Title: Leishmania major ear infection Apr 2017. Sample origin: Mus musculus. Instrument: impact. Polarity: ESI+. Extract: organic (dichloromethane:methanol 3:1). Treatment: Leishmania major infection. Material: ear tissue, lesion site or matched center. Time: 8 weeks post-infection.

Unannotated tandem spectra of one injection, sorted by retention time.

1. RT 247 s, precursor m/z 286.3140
81.075 / 9,
83.057 / 16,
84.967 / 9,
85.109 / 17,
88.081 / 24,
89.087 / 9,
97.073 / 11,
97.110 / 15,
102.097 / 18,
105.051 / 9,
109.105 / 8,
116.113 / 9,
122.838 / 12,
125.132 / 9,
152.954 / 9,
190.969 / 13,
284.297 / 100,
286.312 / 52

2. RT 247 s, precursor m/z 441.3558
79.063 / 6,
81.077 / 10,
91.058 / 5,
98.992 / 14,
103.012 / 5,
111.064 / 7,
131.007 / 10,
136.940 / 8,
154.947 / 6,
172.960 / 8,
179.065 / 7,
208.041 / 6,
214.021 / 5,
331.218 / 9,
331.261 / 5,
360.243 / 7,
439.333 / 7,
441.356 / 100

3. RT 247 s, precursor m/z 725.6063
85.109 / 1,
86.104 / 4,
95.090 / 1,
105.077 / 1,
109.072 / 1,
109.107 / 1,
121.107 / 1,
122.115 / 1,
125.008 / 4,
167.108 / 1,
184.078 / 11,
185.079 / 1,
239.165 / 1,
365.304 / 5,
366.317 / 2,
381.299 / 1,
723.599 / 1,
725.606 / 100

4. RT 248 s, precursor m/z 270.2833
85.109 / 9,
104.113 / 10,
109.106 / 7,
117.988 / 11,
127.041 / 11,
135.976 / 9,
136.937 / 8,
137.002 / 11,
172.021 / 8,
175.982 / 6,
186.974 / 6,
187.988 / 7,
190.007 / 12,
195.914 / 7,
205.914 / 9,
230.148 / 9,
243.213 / 10,
270.282 / 100

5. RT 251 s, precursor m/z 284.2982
79.063 / 10,
81.078 / 21,
83.094 / 8,
85.109 / 3,
88.084 / 18,
93.078 / 15,
95.092 / 5,
102.098 / 7,
109.107 / 3,
131.091 / 3,
135.125 / 9,
154.948 / 4,
163.893 / 3,
167.148 / 3,
173.179 / 4,
247.242 / 3,
265.263 / 3,
284.299 / 100

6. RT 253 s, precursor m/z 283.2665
79.063 / 73,
81.076 / 100,
83.057 / 56,
83.094 / 83,
88.084 / 52,
91.063 / 36,
93.077 / 98,
95.088 / 43,
97.072 / 50,
97.110 / 40,
102.099 / 69,
107.094 / 63,
108.098 / 33,
111.122 / 54,
119.094 / 36,
139.120 / 28,
161.864 / 30,
283.264 / 52

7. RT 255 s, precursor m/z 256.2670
79.061 / 4,
81.076 / 5,
83.093 / 19,
84.090 / 28,
92.956 / 5,
95.064 / 3,
98.106 / 3,
115.080 / 3,
116.994 / 2,
117.054 / 3,
140.153 / 3,
145.970 / 3,
208.933 / 2,
212.139 / 3,
217.896 / 3,
238.254 / 8,
239.260 / 3,
256.266 / 100

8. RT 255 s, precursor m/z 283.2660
79.062 / 100,
81.077 / 47,
83.055 / 28,
83.095 / 46,
85.108 / 33,
86.106 / 33,
88.086 / 65,
93.075 / 62,
95.093 / 94,
97.072 / 56,
98.978 / 32,
147.120 / 30,
172.958 / 33,
190.961 / 45,
204.965 / 34,
212.132 / 33,
212.206 / 33,
215.080 / 34

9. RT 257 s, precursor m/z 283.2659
79.061 / 34,
81.079 / 100,
83.093 / 28,
83.117 / 33,
84.089 / 25,
85.111 / 43,
88.049 / 33,
92.063 / 26,
93.077 / 66,
95.092 / 58,
129.078 / 33,
133.043 / 28,
153.134 / 29,
154.947 / 57,
172.957 / 24,
190.962 / 34,
216.901 / 24,
281.126 / 31

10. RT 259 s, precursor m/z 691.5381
86.104 / 21,
98.991 / 2,
104.115 / 2,
125.006 / 28,
184.078 / 100,
185.082 / 6

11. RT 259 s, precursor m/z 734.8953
84.053 / 5,
86.103 / 25,
125.007 / 11,
126.059 / 14,
144.069 / 10,
161.019 / 5,
177.009 / 6,
184.078 / 100,
185.082 / 14,
189.009 / 5,
204.090 / 5,
212.028 / 5,
219.025 / 7,
232.069 / 8,
264.272 / 17,
279.043 / 6,
381.071 / 5,
423.351 / 5

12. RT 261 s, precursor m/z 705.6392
79.062 / 16,
81.077 / 60,
86.104 / 24,
93.077 / 21,
95.092 / 65,
105.076 / 19,
107.093 / 30,
109.108 / 38,
119.092 / 12,
121.107 / 29,
123.123 / 27,
125.006 / 22,
133.107 / 22,
135.122 / 13,
147.123 / 12,
149.138 / 18,
161.137 / 14,
184.079 / 100
